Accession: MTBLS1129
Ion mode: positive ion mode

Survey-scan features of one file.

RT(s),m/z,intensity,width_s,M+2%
142,410.229,1.2e4,2,-
142,475.484,1.1e4,2,-
142,475.234,1.0e4,2,-
142,380.389,7.5e3,2,-
142,380.589,6.4e3,2,-
142,257.975,5.6e3,13,-
142,456.473,4.6e3,3,-
143,335.859,7.4e3,2,-
143,593.328,6.0e3,3,-
143,236.070,5.0e3,6,-
143,512.278,4.9e3,3,-
143,341.857,4.7e3,2,-
143,473.253,4.5e3,3,-
143,470.546,4.5e3,2,-
143,114.091,1.8e4,2,-
143,472.908,6.6e3,2,-
143,593.322,5.6e3,7,-
143,126.990,4.5e3,5,-
143,490.271,1.4e4,2,-
143,410.461,9.1e3,2,-
143,396.717,7.9e3,3,-
143,396.970,6.8e3,2,-
143,481.284,4.5e3,2,-
143,360.856,4.3e3,2,-
143,546.939,1.2e4,2,-
143,690.275,1.1e4,2,-
143,364.615,9.9e3,3,-
143,410.711,9.2e3,1,-
143,800.933,8.5e3,2,-
143,480.941,6.3e3,1,-
143,457.248,6.0e3,2,-
143,528.615,6.0e3,2,-
143,371.627,5.4e3,2,-
143,448.263,4.8e3,3,-
143,704.301,4.8e3,2,-
143,559.587,4.2e3,2,-
144,218.974,4.4e3,2,-
144,395.188,1.0e4,2,-
144,448.254,7.1e3,3,-
144,459.245,6.5e3,2,-
144,592.277,6.2e3,2,-
144,492.580,4.9e3,2,-
144,304.493,4.7e3,2,-
144,343.199,4.6e3,3,-
144,873.509,4.2e3,2,-
144,692.376,4.1e3,2,-
144,419.895,4.1e3,3,-
144,255.945,1.2e4,1,-
144,488.728,7.5e3,2,-
144,521.286,7.1e3,2,-
144,239.966,6.5e3,35,-
144,346.221,4.6e3,2,-
145,350.210,5.5e3,2,-
145,269.160,4.2e3,2,-
145,443.560,1.4e4,2,-
145,437.572,1.3e4,2,-
145,655.849,8.8e3,2,-
145,442.773,7.6e3,2,-
145,317.219,7.3e3,3,-
145,359.213,7.2e3,2,-
145,389.543,6.8e3,2,-
145,596.324,6.5e3,2,-
145,450.552,6.5e3,2,-
145,360.682,6.2e3,2,-
145,215.656,5.8e3,2,-
145,674.824,5.6e3,2,-
145,368.225,5.4e3,2,-
145,598.357,5.1e3,2,-
145,513.249,5.1e3,1,-
145,430.304,4.9e3,2,-
145,378.186,4.7e3,2,-
145,583.812,4.3e3,2,-
145,663.335,2.4e4,2,-
145,455.208,2.2e4,2,-
145,332.172,2.1e4,2,-
145,341.659,2.0e4,2,-
145,332.425,1.5e4,2,-
145,341.908,1.3e4,2,-
145,441.201,9.6e3,2,-
145,530.293,8.7e3,3,-
145,682.305,6.0e3,2,-
145,485.226,6.0e3,2,-
145,448.569,5.5e3,2,-
145,467.856,5.4e3,2,-
145,327.917,4.8e3,2,-
145,357.211,4.7e3,2,-
145,385.193,4.4e3,2,-
145,407.211,4.2e3,3,-
146,450.212,1.3e4,3,-
146,476.718,8.7e3,3,-
146,601.316,8.4e3,3,-
146,585.959,7.2e3,2,-
146,439.726,7.1e3,2,-
146,676.335,6.8e3,3,-
146,470.783,6.6e3,2,-
146,505.279,6.0e3,2,-
146,439.975,5.5e3,2,-
146,397.967,5.2e3,2,-
146,676.088,4.4e3,3,-
146,429.723,4.3e3,1,-
146,337.699,4.2e3,1,-
146,533.869,2.1e4,2,-
146,549.753,1.3e4,2,-
146,666.832,1.2e4,3,-
146,366.838,1.1e4,2,-
146,477.216,1.0e4,2,-
146,696.348,8.1e3,2,-
146,676.579,7.0e3,3,-
146,572.289,6.3e3,2,-
146,379.487,6.0e3,1,-
146,283.175,2.4e4,3,-
146,534.068,1.7e4,2,-
146,533.663,1.5e4,2,-
146,477.221,8.7e3,3,-
146,667.582,7.0e3,1,-
146,713.371,6.9e3,2,-
146,488.570,5.4e3,2,-
146,300.199,4.1e3,2,-
147,362.635,8.6e3,2,-
147,466.774,5.4e3,2,-
147,664.024,4.9e3,2,-
147,126.994,4.5e3,3,-
147,366.681,4.4e3,2,-
147,703.356,4.2e3,3,-
147,142.976,2.7e4,36,-
147,498.019,7.6e3,2,-
147,372.709,5.9e3,1,-
147,118.122,5.6e3,8,-
147,155.154,4.2e3,3,-
147,403.890,1.3e4,1,-
147,605.327,7.0e3,2,-
147,372.456,4.7e3,1,-
147,421.449,4.2e3,2,-
148,548.945,1.4e4,2,-
148,398.235,7.5e3,3,-
148,447.524,2.3e4,2,-
148,335.897,9.0e3,2,-
148,460.167,4.9e3,2,-
148,442.201,4.9e3,2,-
148,506.519,2.5e4,2,-
148,506.267,2.4e4,2,-
148,455.241,1.1e4,2,-
148,674.686,7.3e3,2,-
148,319.133,6.3e3,2,-
148,516.002,6.1e3,2,-
148,515.756,5.9e3,2,-
148,515.312,5.2e3,1,-
148,587.298,4.8e3,2,-
148,451.265,4.6e3,4,-
149,488.285,2.4e4,2,-
149,706.299,2.4e4,2,-
149,646.847,2.2e4,3,-
149,483.854,2.1e4,2,-
149,596.321,2.0e4,2,-
149,417.244,1.8e4,2,-
149,465.878,1.7e4,2,-
149,355.931,1.2e4,3,-
149,686.292,1.2e4,2,-
149,458.774,1.1e4,2,-
149,710.345,1.1e4,3,-
149,363.139,1.1e4,3,-
149,405.215,1.0e4,2,-
149,725.267,1.0e4,2,-
149,405.413,9.3e3,2,-
149,452.552,8.8e3,3,-
149,702.364,8.7e3,2,-
149,710.838,8.6e3,2,-
149,454.727,8.0e3,2,-
149,637.836,7.4e3,2,-
149,700.393,7.2e3,2,-
149,722.379,6.8e3,2,-
149,405.620,6.7e3,2,-
149,418.728,6.6e3,3,-
149,757.324,6.5e3,2,-
149,478.864,6.4e3,2,-
149,675.353,6.2e3,2,-
149,479.712,6.0e3,2,-
149,468.572,6.0e3,3,-
149,486.884,6.0e3,2,-
149,717.285,5.9e3,2,-
149,491.757,4.8e3,2,-
149,489.171,4.3e3,2,-
149,353.903,2.6e4,2,-
149,646.842,2.1e4,2,-
149,479.204,1.7e4,2,-
149,443.687,1.7e4,2,-
149,304.161,1.2e4,2,-
149,355.680,1.2e4,3,-
149,698.312,1.1e4,2,-
149,535.748,9.0e3,2,-
149,478.523,8.8e3,1,-
149,363.391,7.8e3,2,-
149,379.168,6.8e3,2,-
149,301.117,6.7e3,4,-
149,309.175,6.3e3,2,-
149,367.910,5.9e3,2,-
149,496.500,5.8e3,2,-
149,476.524,5.7e3,1,-
149,485.722,4.9e3,2,-
149,485.225,4.6e3,2,-
149,466.875,4.5e3,2,-
149,618.319,4.5e3,3,-
149,715.832,1.6e4,2,-
149,534.740,1.1e4,2,-
149,424.897,8.0e3,2,-
149,494.625,7.1e3,2,-
149,368.162,5.9e3,2,-
149,126.990,4.3e3,2,-
149,370.207,2.2e4,2,-
149,712.220,6.8e3,2,-
149,712.365,5.1e3,2,-
150,771.872,1.2e4,2,-
150,174.021,7.5e3,2,-
150,554.802,7.0e3,2,-
150,507.595,6.5e3,3,-
150,399.920,5.4e3,2,-
150,465.235,1.5e4,2,-
150,779.855,1.4e4,3,-
150,379.710,1.2e4,2,-
150,514.915,8.3e3,2,-
150,532.890,7.9e3,3,-
150,352.219,2.3e4,1,-
150,501.768,1.1e4,3,-
150,545.871,6.5e3,2,-
151,586.825,7.8e3,2,-
151,451.749,6.2e3,2,-
151,445.572,5.9e3,2,-
151,401.238,4.2e3,4,-
151,316.052,2.8e4,2,-
151,198.939,1.9e4,1,-
151,231.907,1.1e4,55,-
151,120.080,9.9e3,3,-
151,606.797,6.6e3,1,-
151,364.185,1.0e4,2,-
151,272.933,6.9e3,16,-
152,490.212,2.5e4,3,-
152,402.414,2.4e4,3,-
152,488.284,2.2e4,2,-
152,530.557,2.0e4,1,-
152,388.681,1.9e4,2,-
152,795.326,1.3e4,2,-
152,622.289,8.4e3,2,-
152,842.373,8.0e3,1,-
152,541.204,7.9e3,2,-
152,715.840,7.7e3,3,-
152,745.379,7.1e3,2,-
152,543.541,7.0e3,2,-
152,557.254,6.8e3,1,-
152,765.653,6.6e3,1,-
152,688.360,6.3e3,2,-
152,314.343,6.3e3,2,-
152,411.648,6.1e3,2,-
152,556.480,4.9e3,2,-
152,695.344,4.4e3,2,-
152,402.914,4.2e3,2,-
152,776.355,2.3e4,2,-
152,761.309,2.1e4,2,-
152,400.132,2.0e4,2,-
152,393.431,1.9e4,1,-
152,617.325,1.8e4,2,-
152,388.932,1.7e4,2,-
152,803.316,1.7e4,2,-
152,528.551,1.1e4,2,-
152,548.529,1.1e4,2,-
152,398.169,8.8e3,2,-
152,381.163,8.7e3,2,-
152,737.842,8.5e3,2,-
152,457.213,6.7e3,2,-
152,411.900,5.9e3,2,-
152,314.544,5.6e3,2,-
152,913.412,5.2e3,2,-
152,118.064,5.2e3,2,-
152,537.880,5.1e3,2,-
152,806.314,4.8e3,2,-
152,525.233,4.7e3,2,-
152,787.346,4.4e3,2,-
152,409.520,2.9e4,2,-
152,521.273,1.9e4,2,-
152,195.087,1.0e4,2,-
152,397.078,9.4e3,2,-
152,614.279,9.4e3,1,-
152,405.225,5.6e3,3,-
152,406.162,4.4e3,2,-
152,361.199,4.3e3,2,-
153,307.392,1.3e4,2,-
153,130.158,1.1e4,3,-
153,307.645,8.5e3,2,-
153,463.754,6.8e3,2,-
153,263.134,6.3e3,3,-
153,422.171,5.6e3,2,-
153,404.195,5.1e3,2,-
153,588.525,4.8e3,2,-
153,167.547,4.2e3,3,-
153,471.219,2.2e4,2,-
153,642.285,1.2e4,2,-
153,560.254,9.6e3,2,-
153,820.904,9.5e3,2,-
153,139.017,8.6e3,92,-
154,344.227,2.3e4,2,-
154,481.221,1.9e4,2,-
154,255.942,1.2e4,10,-
154,470.010,8.0e3,2,-
154,469.761,7.1e3,2,-
154,239.966,6.4e3,7,-
154,415.276,4.5e3,2,-
154,424.903,1.3e4,2,-
154,519.244,9.9e3,3,-
154,381.673,8.4e3,2,-
154,257.979,4.9e3,3,-
154,653.322,4.6e3,2,-
154,463.909,2.3e4,2,-
154,378.155,1.6e4,3,-
154,570.261,1.3e4,2,-
154,519.250,1.0e4,2,-
154,552.268,8.3e3,3,-
154,476.558,4.7e3,2,-
154,167.551,4.6e3,3,-
155,332.657,7.3e3,3,-
155,566.732,6.6e3,3,-
155,695.859,5.5e3,2,-
155,400.239,4.1e3,2,-
155,443.258,1.9e4,2,-
155,255.945,1.1e4,4,-
155,406.738,9.6e3,2,-
155,526.295,8.6e3,2,-
155,492.253,8.3e3,2,-
155,559.357,7.8e3,2,-
155,526.041,6.5e3,2,-
155,218.151,6.0e3,4,-
155,340.819,4.6e3,2,-
155,602.249,1.9e4,2,-
155,414.486,9.8e3,2,-
155,460.236,9.5e3,2,-
155,386.730,7.8e3,2,-
155,396.511,6.8e3,2,-
155,471.932,6.2e3,2,-
155,594.770,6.2e3,2,-
155,472.281,6.0e3,3,-
155,612.979,5.7e3,2,-
156,246.170,1.8e4,3,-
156,402.501,1.2e4,2,-
156,459.990,8.9e3,2,-
156,345.200,8.3e3,2,-
156,301.629,7.2e3,2,-
156,554.283,6.6e3,3,-
156,363.158,5.5e3,2,-
156,610.829,4.8e3,2,-
156,176.554,4.6e3,39,-
156,555.261,1.8e4,3,-
156,452.728,1.8e4,3,-
156,394.853,1.7e4,2,-
156,456.234,1.5e4,2,-
156,694.791,1.5e4,3,-
156,461.270,1.0e4,2,-
156,840.573,1.0e4,3,-
156,395.180,9.6e3,3,-
156,382.823,9.3e3,2,-
156,625.941,6.1e3,3,-
156,831.412,5.4e3,3,-
156,707.373,5.4e3,2,-
156,494.025,5.3e3,2,-
156,694.648,4.3e3,2,-
156,660.916,4.2e3,2,-
156,660.631,4.2e3,2,-
156,661.345,4.1e3,3,-
156,554.760,2.9e4,2,-
156,993.103,2.3e4,2,-
156,715.786,2.1e4,2,-
156,694.933,2.0e4,2,-
156,834.077,1.9e4,2,-
156,840.733,1.8e4,2,-
156,695.218,1.5e4,2,-
156,831.748,1.5e4,2,-
156,694.783,1.5e4,3,-
156,715.066,1.3e4,3,-
156,619.324,1.2e4,2,-
156,841.070,1.2e4,2,-
156,998.095,1.0e4,2,-
156,626.190,9.8e3,3,-
156,831.586,9.5e3,3,-
156,695.363,9.5e3,2,-
156,552.283,9.2e3,2,-
156,552.514,8.9e3,2,-
156,998.298,8.7e3,2,-
156,997.693,8.0e3,2,-
156,838.078,7.8e3,2,-
156,552.399,7.3e3,2,-
156,810.754,7.1e3,2,-
156,494.274,6.9e3,3,-
156,720.635,6.9e3,2,-
156,837.904,6.7e3,2,-
156,721.065,6.2e3,2,-
156,660.770,5.1e3,2,-
156,840.399,4.6e3,2,-
156,591.770,4.4e3,2,-
156,676.493,4.2e3,2,-
156,516.289,1.9e4,2,-
156,695.072,1.7e4,2,-
156,619.194,1.4e4,3,-
156,715.929,1.3e4,2,-
